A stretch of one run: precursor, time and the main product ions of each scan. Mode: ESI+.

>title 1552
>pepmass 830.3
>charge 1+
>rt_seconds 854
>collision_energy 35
284.7; I=30
306.6; I=25
306.9; I=19
325.0; I=100
326.7; I=19
364.7; I=43
365.0; I=32
441.0; I=19
456.8; I=31
457.8; I=15
458.8; I=19
499.0; I=21
583.1; I=31
613.0; I=16
647.6; I=30
648.0; I=53
649.0; I=33
649.6; I=21
649.9; I=23
677.9; I=87
678.3; I=23
679.0; I=26
692.4; I=16
701.7; I=15
710.5; I=26
750.1; I=18
792.9; I=17
797.3; I=17
809.7; I=19
809.9; I=23
810.2; I=20
810.8; I=40
811.8; I=19
812.0; I=21
820.2; I=16
820.9; I=16

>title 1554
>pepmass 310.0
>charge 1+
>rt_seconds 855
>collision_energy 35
174.9; I=4
175.8; I=4
176.9; I=7
179.8; I=4
180.0; I=3
201.8; I=14
202.8; I=6
202.9; I=5
203.9; I=21
208.0; I=7
208.9; I=10
209.9; I=6
211.0; I=4
218.0; I=3
224.9; I=4
236.6; I=2
239.8; I=3
240.0; I=6
243.9; I=44
244.9; I=26
245.9; I=61
246.9; I=21
248.0; I=4
253.1; I=3
262.9; I=2
265.7; I=2
266.8; I=9
267.8; I=66
268.8; I=8
280.9; I=11
281.9; I=100
282.9; I=13
283.9; I=2
289.5; I=2
291.9; I=3
293.0; I=2

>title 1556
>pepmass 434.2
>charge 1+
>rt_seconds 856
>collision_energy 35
136.0; I=5
147.0; I=4
164.9; I=14
182.0; I=100
183.0; I=3
344.0; I=3

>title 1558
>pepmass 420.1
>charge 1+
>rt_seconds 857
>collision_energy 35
187.0; I=6
244.0; I=47
245.1; I=4
286.0; I=6
345.0; I=11
346.0; I=2
358.0; I=2
363.0; I=100
364.0; I=11
374.0; I=3
401.9; I=5
402.1; I=4

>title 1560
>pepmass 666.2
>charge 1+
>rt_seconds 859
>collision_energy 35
284.3; I=4
284.8; I=16
306.8; I=8
324.9; I=9
325.0; I=8
326.7; I=15
342.6; I=7
364.7; I=9
365.1; I=8
365.8; I=7
439.5; I=4
456.6; I=6
456.9; I=8
458.7; I=34
460.6; I=4
466.8; I=5
474.7; I=6
484.8; I=10
496.3; I=7
496.7; I=4
516.1; I=13
516.5; I=27
612.9; I=7
620.7; I=7
628.6; I=5
629.8; I=8
630.6; I=7
631.0; I=15
631.2; I=15
639.7; I=7
646.9; I=6
647.2; I=5
647.4; I=5
647.9; I=12
648.6; I=100
649.8; I=4

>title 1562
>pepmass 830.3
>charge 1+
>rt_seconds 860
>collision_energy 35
254.9; I=23
284.9; I=33
307.0; I=23
309.0; I=28
324.7; I=69
324.9; I=81
326.9; I=36
342.4; I=38
364.6; I=76
364.8; I=79
438.6; I=27
458.8; I=32
549.1; I=23
583.2; I=71
583.4; I=42
584.1; I=23
631.2; I=26
677.9; I=100
678.2; I=63
678.9; I=29
679.2; I=39
680.3; I=22
707.2; I=25
709.8; I=27
710.2; I=33
715.7; I=23
737.9; I=32
792.6; I=30
794.1; I=46
797.6; I=27
798.5; I=23
809.1; I=24
810.3; I=25
811.1; I=25
811.8; I=54
812.3; I=42

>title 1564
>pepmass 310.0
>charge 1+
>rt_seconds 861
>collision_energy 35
174.9; I=5
176.8; I=8
179.9; I=3
194.9; I=3
201.9; I=13
202.9; I=4
203.9; I=20
205.0; I=5
207.7; I=2
208.0; I=5
209.0; I=7
210.0; I=5
211.0; I=4
224.9; I=4
239.6; I=3
239.9; I=5
244.0; I=24
245.0; I=24
246.0; I=62
247.0; I=21
248.1; I=2
252.9; I=2
266.0; I=4
266.8; I=8
267.8; I=56
268.8; I=8
269.0; I=7
281.0; I=14
281.9; I=100
282.9; I=10
284.2; I=2
289.9; I=4
291.0; I=5
297.2; I=3

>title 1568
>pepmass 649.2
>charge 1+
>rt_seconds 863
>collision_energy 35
284.6; I=53
284.8; I=67
306.8; I=61
307.0; I=46
325.0; I=60
326.7; I=24
326.9; I=57
342.8; I=27
343.2; I=24
364.8; I=49
440.7; I=33
445.9; I=30
457.0; I=56
457.1; I=56
458.6; I=100
458.7; I=83
458.9; I=74
499.1; I=24
516.4; I=27
516.8; I=49
518.8; I=31
519.9; I=29
561.4; I=27
562.0; I=24
568.0; I=27
568.8; I=31
581.7; I=24
595.6; I=24
612.1; I=29
612.8; I=29
613.0; I=32
627.5; I=29
628.7; I=36
630.9; I=26
631.2; I=25
637.3; I=24

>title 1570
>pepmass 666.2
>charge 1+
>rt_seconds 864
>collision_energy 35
211.0; I=3
284.8; I=17
306.8; I=5
308.9; I=2
324.9; I=10
326.7; I=12
342.7; I=5
342.9; I=3
362.9; I=4
364.0; I=2
364.7; I=12
441.1; I=2
456.6; I=4
457.0; I=9
458.8; I=43
474.5; I=8
474.8; I=7
495.9; I=4
496.4; I=9
498.6; I=3
516.6; I=27
520.9; I=3
561.6; I=3
576.5; I=3
579.8; I=2
605.0; I=3
617.2; I=3
629.6; I=3
630.7; I=11
631.0; I=12
631.4; I=5
641.5; I=4
646.9; I=3
648.7; I=100
649.5; I=5
653.2; I=3

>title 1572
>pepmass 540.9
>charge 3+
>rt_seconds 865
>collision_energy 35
453.8; I=2
456.2; I=4
481.9; I=2
491.2; I=16
491.5; I=14
491.8; I=7
497.6; I=5
498.0; I=3
498.3; I=3
509.6; I=11
509.9; I=11
510.4; I=3
520.9; I=3
521.9; I=3
525.3; I=4
525.5; I=5
525.8; I=4
526.1; I=3
526.7; I=2
582.6; I=6
679.8; I=5
680.3; I=6
680.8; I=3
728.8; I=2
736.4; I=100
736.7; I=85
737.3; I=34
737.7; I=8

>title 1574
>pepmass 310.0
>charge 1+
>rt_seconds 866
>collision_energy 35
174.9; I=5
176.8; I=7
180.0; I=5
201.8; I=12
202.0; I=11
203.0; I=4
204.0; I=25
207.9; I=7
208.9; I=9
210.0; I=6
211.0; I=5
218.0; I=3
224.9; I=4
239.9; I=4
244.0; I=29
245.0; I=23
246.0; I=65
247.0; I=19
266.8; I=8
267.8; I=58
268.8; I=6
281.0; I=13
281.9; I=100
282.9; I=10
290.9; I=3
292.8; I=3

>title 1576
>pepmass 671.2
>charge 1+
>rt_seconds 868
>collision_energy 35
296.9; I=2
307.0; I=20
308.2; I=2
328.9; I=2
387.0; I=12
388.0; I=4
479.0; I=3
479.1; I=3
481.1; I=100
482.1; I=18
483.1; I=3
518.9; I=8
519.1; I=10
523.1; I=10
524.1; I=5
578.9; I=2
591.1; I=2
594.9; I=2
595.1; I=6
626.2; I=3
627.0; I=2
627.2; I=2
635.0; I=5
653.0; I=3
653.3; I=3
654.0; I=2

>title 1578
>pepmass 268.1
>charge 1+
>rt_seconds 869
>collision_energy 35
135.9; I=100
136.9; I=7

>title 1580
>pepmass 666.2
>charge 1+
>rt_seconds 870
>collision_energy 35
284.6; I=8
284.9; I=12
309.2; I=9
325.0; I=10
326.8; I=9
346.0; I=6
363.0; I=6
364.7; I=9
365.7; I=9
446.9; I=9
456.9; I=12
458.2; I=10
458.8; I=33
474.8; I=9
496.6; I=10
503.9; I=5
505.0; I=6
516.3; I=16
516.7; I=26
526.1; I=6
536.1; I=6
566.9; I=7
570.8; I=6
574.9; I=10
592.4; I=6
619.6; I=10
628.7; I=6
630.7; I=10
630.9; I=13
631.1; I=11
631.4; I=9
646.9; I=12
647.7; I=8
648.0; I=14
648.7; I=100
649.7; I=9

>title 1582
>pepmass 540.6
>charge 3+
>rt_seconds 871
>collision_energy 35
453.9; I=3
455.8; I=2
456.0; I=3
474.4; I=2
481.9; I=3
482.3; I=3
483.7; I=4
491.1; I=13
491.5; I=13
497.7; I=9
498.0; I=2
498.2; I=3
498.5; I=2
505.7; I=2
509.0; I=2
509.5; I=12
509.8; I=12
510.1; I=4
520.9; I=3
522.0; I=3
522.7; I=3
525.3; I=6
525.6; I=10
582.6; I=5
583.0; I=5
626.1; I=3
626.3; I=3
679.7; I=5
680.2; I=4
680.7; I=3
736.3; I=100
736.8; I=89
737.3; I=31
737.7; I=9

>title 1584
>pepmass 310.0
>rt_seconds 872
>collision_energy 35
174.9; I=4
176.9; I=8
180.1; I=3
181.9; I=3
201.9; I=13
202.9; I=5
203.9; I=26
204.9; I=3
208.0; I=5
208.3; I=4
209.0; I=11
210.1; I=5
211.0; I=6
217.9; I=2
225.0; I=3
239.9; I=3
241.9; I=2
244.0; I=30
245.0; I=23
246.0; I=71
247.0; I=21
247.8; I=3
265.9; I=3
266.9; I=9
267.9; I=58
268.9; I=9
281.0; I=14
281.9; I=100
282.9; I=13
291.1; I=3
292.1; I=3

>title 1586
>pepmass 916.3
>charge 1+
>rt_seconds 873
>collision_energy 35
268.0; I=100
269.1; I=5
456.8; I=5
603.8; I=4
609.3; I=4
610.4; I=6
614.0; I=3
638.1; I=5
648.8; I=10
649.9; I=7
710.1; I=3
747.1; I=6
772.0; I=6
793.7; I=4
800.2; I=5
800.6; I=4
804.0; I=4
810.9; I=4
819.0; I=5
822.2; I=5
835.3; I=6
840.8; I=3
841.3; I=12
842.7; I=5
865.9; I=4
868.5; I=8
869.5; I=4
869.8; I=9
878.7; I=6
879.1; I=5
879.4; I=4
881.2; I=4
892.2; I=4
897.7; I=4
898.8; I=4
899.0; I=5

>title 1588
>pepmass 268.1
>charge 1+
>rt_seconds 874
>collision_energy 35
136.0; I=100
136.9; I=8

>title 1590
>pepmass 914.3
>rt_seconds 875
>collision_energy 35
267.9; I=100
268.1; I=90
547.1; I=51
609.0; I=32
639.1; I=33
648.0; I=52
708.1; I=27
720.6; I=32
722.2; I=28
783.5; I=62
799.8; I=31
822.5; I=47
824.9; I=49
833.7; I=33
838.3; I=71
838.8; I=32
839.9; I=100
841.2; I=43
852.8; I=30
856.5; I=48
857.3; I=33
865.2; I=29
866.7; I=31
866.9; I=31
869.0; I=41
873.3; I=42
876.7; I=43
877.1; I=55
877.8; I=61
878.3; I=32
880.1; I=31
895.8; I=35
896.4; I=56
896.6; I=41
897.2; I=61
899.3; I=39

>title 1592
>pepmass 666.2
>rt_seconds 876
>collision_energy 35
284.5; I=3
284.9; I=12
304.8; I=4
307.7; I=3
324.7; I=6
324.9; I=8
326.6; I=6
364.8; I=12
381.0; I=4
438.7; I=4
456.8; I=7
457.8; I=5
458.6; I=20
458.9; I=19
474.4; I=5
474.7; I=5
496.0; I=10
496.6; I=8
497.1; I=5
498.9; I=6
516.6; I=20
530.2; I=4
550.3; I=4
550.9; I=3
562.9; I=3
569.1; I=4
572.1; I=4
621.0; I=6
626.8; I=4
629.8; I=3
630.6; I=11
631.0; I=11
647.2; I=5
648.8; I=100
649.6; I=4
649.9; I=8

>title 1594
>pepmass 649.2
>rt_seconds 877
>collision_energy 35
255.2; I=17
284.8; I=68
306.9; I=18
309.1; I=22
324.6; I=26
324.9; I=62
326.7; I=21
326.9; I=27
342.6; I=21
342.8; I=18
364.8; I=43
390.9; I=25
453.9; I=18
456.7; I=51
457.0; I=51
458.7; I=100
488.1; I=20
496.4; I=31
498.4; I=35
516.1; I=23
516.6; I=61
516.8; I=58
520.0; I=25
558.1; I=36
562.0; I=17
583.7; I=20
588.1; I=20
600.1; I=20
602.1; I=17
610.6; I=31
628.6; I=20
630.1; I=39
630.6; I=17
630.8; I=31
631.2; I=26
631.9; I=17

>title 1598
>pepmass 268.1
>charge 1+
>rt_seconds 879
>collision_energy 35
136.0; I=100
137.0; I=5

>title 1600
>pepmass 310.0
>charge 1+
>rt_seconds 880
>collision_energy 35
174.9; I=6
176.8; I=6
179.9; I=5
180.1; I=4
180.9; I=2
202.0; I=19
202.7; I=2
203.0; I=3
203.9; I=32
205.0; I=3
207.8; I=6
208.0; I=6
209.0; I=8
210.0; I=6
210.7; I=3
211.0; I=3
218.0; I=3
224.8; I=3
239.8; I=5
244.0; I=35
245.0; I=20
246.0; I=69
247.0; I=24
247.9; I=7
265.8; I=3
266.0; I=3
266.9; I=11
267.9; I=83
268.8; I=8
271.0; I=3
280.9; I=14
281.9; I=100
282.8; I=11
288.1; I=3
290.9; I=3
291.9; I=4

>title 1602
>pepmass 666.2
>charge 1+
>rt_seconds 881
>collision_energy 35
254.7; I=3
284.9; I=15
306.7; I=5
307.0; I=4
323.0; I=3
324.8; I=13
326.8; I=11
342.6; I=3
342.8; I=3
343.0; I=3
362.8; I=3
364.6; I=10
364.9; I=11
456.8; I=6
457.0; I=8
458.1; I=4
458.8; I=40
474.7; I=9
474.9; I=7
484.9; I=3
496.4; I=10
516.6; I=26
536.2; I=3
612.9; I=3
629.6; I=3
629.8; I=4
630.0; I=3
630.7; I=10
630.8; I=10
631.1; I=13
645.9; I=4
647.2; I=3
647.4; I=3
648.7; I=100
649.8; I=4
652.5; I=3

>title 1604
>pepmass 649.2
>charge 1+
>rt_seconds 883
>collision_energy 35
284.6; I=43
284.9; I=39
285.1; I=36
306.6; I=28
306.9; I=43
308.9; I=26
325.0; I=100
326.7; I=99
343.0; I=53
364.5; I=26
364.7; I=58
364.9; I=65
369.0; I=28
456.9; I=83
458.8; I=93
475.0; I=33
486.7; I=31
498.5; I=26
498.7; I=29
498.9; I=24
516.0; I=27
516.2; I=44
516.6; I=83
553.5; I=56
557.3; I=56
558.2; I=50
573.8; I=60
582.7; I=31
600.0; I=30
613.0; I=49
618.5; I=51
625.9; I=25
630.5; I=33
630.7; I=65
631.0; I=48
639.6; I=24

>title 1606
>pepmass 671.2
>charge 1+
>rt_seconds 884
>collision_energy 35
297.0; I=2
307.0; I=16
307.9; I=3
387.0; I=11
438.0; I=3
480.1; I=3
481.1; I=100
482.1; I=18
483.0; I=5
501.1; I=2
519.0; I=8
523.1; I=10
524.0; I=2
579.0; I=2
591.0; I=3
595.0; I=2
595.3; I=3
609.3; I=3
610.2; I=2
635.1; I=4
635.9; I=3
653.2; I=4

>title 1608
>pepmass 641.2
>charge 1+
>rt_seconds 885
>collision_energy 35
383.1; I=95
384.0; I=13
423.1; I=2
466.6; I=2
494.1; I=4
512.1; I=100
513.0; I=16
580.4; I=2
605.8; I=3
621.2; I=2
623.1; I=16
624.0; I=7

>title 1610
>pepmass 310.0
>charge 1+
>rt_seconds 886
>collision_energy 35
174.9; I=5
175.9; I=4
176.9; I=10
180.0; I=4
181.9; I=2
201.9; I=17
202.8; I=4
203.0; I=4
203.8; I=25
204.8; I=2
207.9; I=6
209.0; I=12
210.0; I=5
210.2; I=3
211.0; I=5
217.9; I=2
224.8; I=4
236.8; I=2
239.9; I=5
243.9; I=38
244.9; I=28
245.9; I=70
246.9; I=18
247.9; I=2
253.0; I=3
266.8; I=10
267.9; I=75
268.8; I=8
269.6; I=2
280.9; I=13
281.9; I=100
282.9; I=13
290.7; I=2
291.9; I=4
292.8; I=2
295.0; I=2

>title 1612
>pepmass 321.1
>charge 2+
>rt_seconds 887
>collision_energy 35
129.9; I=77
193.0; I=8
231.0; I=4
231.2; I=4
238.5; I=6
247.5; I=5
247.9; I=4
256.5; I=100
256.9; I=30
257.5; I=14
276.0; I=3
276.5; I=5
280.5; I=5
281.0; I=6
289.5; I=30
290.0; I=17
290.6; I=4
302.9; I=4
304.0; I=6
312.1; I=21
312.5; I=50
312.9; I=16
313.4; I=8
383.0; I=87
384.0; I=18
385.1; I=10
423.0; I=9
494.0; I=6
512.0; I=60
513.0; I=12
513.2; I=5
514.0; I=8
514.2; I=8
551.9; I=5
552.2; I=11
553.0; I=3

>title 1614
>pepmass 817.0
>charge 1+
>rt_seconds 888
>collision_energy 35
241.9; I=11
243.9; I=5
341.9; I=4
343.8; I=8
344.0; I=8
345.8; I=18
347.8; I=9
437.9; I=42
438.9; I=11
439.9; I=100
440.9; I=19
441.9; I=43
442.6; I=4
442.9; I=5
443.8; I=6
457.2; I=3
457.7; I=7
459.3; I=6
459.4; I=7
531.8; I=6
533.6; I=8
533.8; I=15
535.9; I=7
616.8; I=4
618.8; I=6
619.1; I=6
621.0; I=5
665.8; I=4
672.6; I=4
680.0; I=4
688.1; I=8
736.8; I=4
744.2; I=6
777.8; I=6
778.3; I=5
786.4; I=5

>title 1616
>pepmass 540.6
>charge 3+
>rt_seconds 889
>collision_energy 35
349.2; I=2
404.7; I=2
474.6; I=2
481.9; I=2
491.0; I=10
491.3; I=15
497.4; I=3
497.7; I=5
498.0; I=3
509.5; I=13
509.9; I=7
523.0; I=2
524.7; I=2
525.1; I=3
525.6; I=7
582.6; I=3
583.2; I=2
679.7; I=5
680.2; I=4
736.3; I=100
736.8; I=65
737.2; I=28
737.7; I=6

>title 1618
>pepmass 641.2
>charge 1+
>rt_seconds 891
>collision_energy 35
383.0; I=100
384.0; I=15
423.1; I=3
494.1; I=5
512.1; I=98
513.0; I=16
623.1; I=16
624.1; I=4

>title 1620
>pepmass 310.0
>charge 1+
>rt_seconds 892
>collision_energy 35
174.9; I=4
176.9; I=7
179.9; I=4
201.9; I=11
202.9; I=3
203.9; I=22
204.8; I=3
207.9; I=4
209.0; I=8
210.0; I=7
210.9; I=4
225.0; I=4
239.8; I=3
244.0; I=30
245.0; I=23
246.0; I=62
246.9; I=18
247.9; I=3
253.0; I=3
265.9; I=3
266.9; I=8
267.9; I=59
268.9; I=7
280.0; I=2
281.0; I=11
281.9; I=100
282.8; I=10
291.0; I=4
292.0; I=6

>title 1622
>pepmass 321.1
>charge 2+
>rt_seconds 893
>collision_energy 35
130.0; I=75
131.0; I=3
190.9; I=4
193.0; I=5
197.9; I=4
225.0; I=2
230.9; I=3
238.4; I=6
247.4; I=7
248.0; I=3
256.5; I=100
256.9; I=26
257.4; I=11
280.4; I=3
280.6; I=5
281.4; I=3
289.5; I=26
290.0; I=8
302.9; I=3
303.5; I=5
312.0; I=20
312.5; I=34
313.0; I=10
313.4; I=5
313.6; I=5
383.1; I=75
384.0; I=12
385.1; I=7
423.1; I=6
495.0; I=3
512.0; I=44
513.0; I=9
514.0; I=5
514.2; I=5
551.9; I=7
552.2; I=9

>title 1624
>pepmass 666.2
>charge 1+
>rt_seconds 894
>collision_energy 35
284.8; I=4
285.0; I=5
326.3; I=4
331.8; I=4
364.8; I=10
377.9; I=7
406.9; I=6
407.1; I=8
418.8; I=6
419.0; I=8
458.5; I=18
458.8; I=22
496.5; I=6
498.5; I=4
498.9; I=6
516.3; I=9
516.6; I=21
516.9; I=14
518.2; I=6
536.0; I=45
536.7; I=6
537.1; I=8
537.3; I=8
557.9; I=4
599.5; I=5
624.4; I=6
628.9; I=6
629.7; I=4
630.1; I=7
630.6; I=10
631.0; I=13
647.0; I=14
647.2; I=14
648.0; I=7
648.7; I=100
653.6; I=5

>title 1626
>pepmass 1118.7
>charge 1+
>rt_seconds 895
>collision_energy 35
352.9; I=12
665.2; I=15
707.2; I=10
747.0; I=15
764.9; I=12
770.9; I=15
776.7; I=14
802.0; I=16
823.7; I=12
890.5; I=20
891.9; I=11
906.1; I=12
922.9; I=17
938.8; I=13
940.7; I=10
970.1; I=19
977.3; I=11
1004.1; I=9
1011.1; I=18
1017.8; I=29
1027.5; I=14
1039.0; I=15
1043.0; I=10
1043.7; I=14
1057.0; I=10
1081.1; I=58
1082.5; I=26
1082.8; I=10
1083.3; I=15
1083.5; I=31
1090.5; I=13
1097.3; I=15
1100.3; I=15
1100.8; I=12
1101.2; I=100
1101.4; I=99

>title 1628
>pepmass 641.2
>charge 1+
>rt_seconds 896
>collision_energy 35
383.0; I=92
384.0; I=16
423.0; I=3
494.0; I=4
494.2; I=3
495.0; I=2
512.1; I=100
513.1; I=19
552.0; I=3
623.1; I=16
624.1; I=4

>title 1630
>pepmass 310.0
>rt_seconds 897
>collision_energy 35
175.0; I=4
176.9; I=10
180.0; I=5
201.9; I=13
202.9; I=5
203.8; I=22
204.2; I=4
204.8; I=2
205.0; I=2
208.0; I=6
209.0; I=11
210.1; I=6
211.0; I=3
211.1; I=3
224.8; I=2
240.0; I=5
243.9; I=37
244.9; I=21
245.9; I=82
246.9; I=15
247.9; I=9
248.2; I=3
265.9; I=3
266.9; I=7
267.8; I=57
268.8; I=9
269.8; I=2
280.7; I=10
281.0; I=12
281.9; I=100
282.9; I=15
283.9; I=3
288.9; I=2
291.0; I=2
291.8; I=3

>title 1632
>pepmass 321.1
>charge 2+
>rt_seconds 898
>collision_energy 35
130.0; I=78
130.9; I=5
190.6; I=3
190.9; I=3
193.0; I=6
202.8; I=3
225.0; I=4
239.1; I=3
247.5; I=10
256.5; I=100
257.0; I=23
257.5; I=9
281.5; I=3
289.5; I=30
290.0; I=7
290.4; I=5
303.0; I=3
312.0; I=17
312.5; I=48
313.0; I=17
313.4; I=6
383.1; I=78
384.0; I=14
385.0; I=10
404.9; I=3
423.0; I=8
424.0; I=4
425.1; I=4
494.0; I=4
512.1; I=56
513.0; I=13
514.0; I=5
514.2; I=5
534.1; I=6
552.0; I=15
553.0; I=3

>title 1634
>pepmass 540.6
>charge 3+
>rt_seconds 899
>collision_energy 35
349.1; I=4
456.0; I=2
482.1; I=2
490.7; I=3
491.4; I=14
491.8; I=7
497.6; I=5
498.2; I=5
509.5; I=8
509.7; I=10
509.9; I=8
520.8; I=2
521.6; I=2
521.9; I=2
525.2; I=6
525.7; I=5
526.1; I=6
582.5; I=4
582.9; I=3
583.2; I=3
679.7; I=6
680.2; I=5
736.3; I=100
736.7; I=82
737.2; I=39
737.7; I=8
808.4; I=2

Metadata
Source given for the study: Lotus japonicus
Mass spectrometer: LTQ-FT (Thermo Fisher Scientific)
This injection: organism: Lotus japonicus; ecotype: B-129; tissue: stem
Study: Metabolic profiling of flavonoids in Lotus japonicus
